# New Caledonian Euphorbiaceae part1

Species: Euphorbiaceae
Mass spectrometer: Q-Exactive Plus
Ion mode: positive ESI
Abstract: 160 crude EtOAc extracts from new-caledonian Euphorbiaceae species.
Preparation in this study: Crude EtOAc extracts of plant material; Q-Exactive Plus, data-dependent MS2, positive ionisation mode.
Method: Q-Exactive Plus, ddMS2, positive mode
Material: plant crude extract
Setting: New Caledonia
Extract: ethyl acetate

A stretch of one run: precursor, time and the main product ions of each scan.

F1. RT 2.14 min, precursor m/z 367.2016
strong (>30%): 180.102 367.201
medium (5-30%): 181.105 156.081 206.117 305.165 144.081 337.191 222.127
weak (<5%): 194.117 349.191 134.096 338.194 174.091

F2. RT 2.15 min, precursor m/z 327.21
strong (>30%): 327.206
medium (5-30%): 137.060 163.075 133.065 131.049
weak (<5%): 151.075 145.065 135.081 144.081 110.097 279.149 103.054 121.065 138.064

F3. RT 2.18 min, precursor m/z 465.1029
strong (>30%): 151.039
medium (5-30%): 153.018 181.049 152.042
weak (<5%): 127.039

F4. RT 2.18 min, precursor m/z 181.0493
strong (>30%): 181.049
medium (5-30%): 171.065 65.039 153.055 85.029 110.036 125.060 67.055
weak (<5%): 97.065 138.031 142.026 111.045 93.034 82.042

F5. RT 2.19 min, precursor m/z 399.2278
strong (>30%): 399.228 356.185
medium (5-30%): 169.086 368.185 227.117 58.066 174.091 252.138 160.076 200.107 295.180 122.096 188.107 254.154

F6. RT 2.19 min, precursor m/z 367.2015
strong (>30%): 180.102 367.202
medium (5-30%): 156.081 305.165 206.117 337.191 181.105 222.128 144.081 349.190
weak (<5%): 64.034 194.118 236.128 174.091

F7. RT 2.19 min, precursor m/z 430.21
strong (>30%): 220.097 397.176 398.179
medium (5-30%): 430.205 221.100 261.123 218.081 273.123 178.086 189.078 325.118 369.181 399.182 262.127

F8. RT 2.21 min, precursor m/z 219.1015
strong (>30%): 189.091 219.102 174.067 201.091
medium (5-30%): 159.080 131.085 157.065 141.070 175.075 129.070 169.065 186.068 205.073 190.095

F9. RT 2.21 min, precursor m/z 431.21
strong (>30%): 398.179 221.100 220.097 399.182
medium (5-30%): 431.208 262.127 274.126 222.102 261.123 219.084 178.086 218.081 300.142 370.184

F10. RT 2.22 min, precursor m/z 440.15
strong (>30%): 363.097 379.128 335.102 364.100 380.132
medium (5-30%): 336.106 307.107 440.152 114.091 188.070 308.114 381.136 365.103
weak (<5%): 335.138

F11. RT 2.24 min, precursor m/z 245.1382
strong (>30%): 97.102 125.096 83.086
medium (5-30%): 55.055 107.086 57.034 189.112 67.055 171.102 245.138 81.070 69.034 79.055 135.081

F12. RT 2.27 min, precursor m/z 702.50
strong (>30%): 702.497
weak (<5%): 64.317
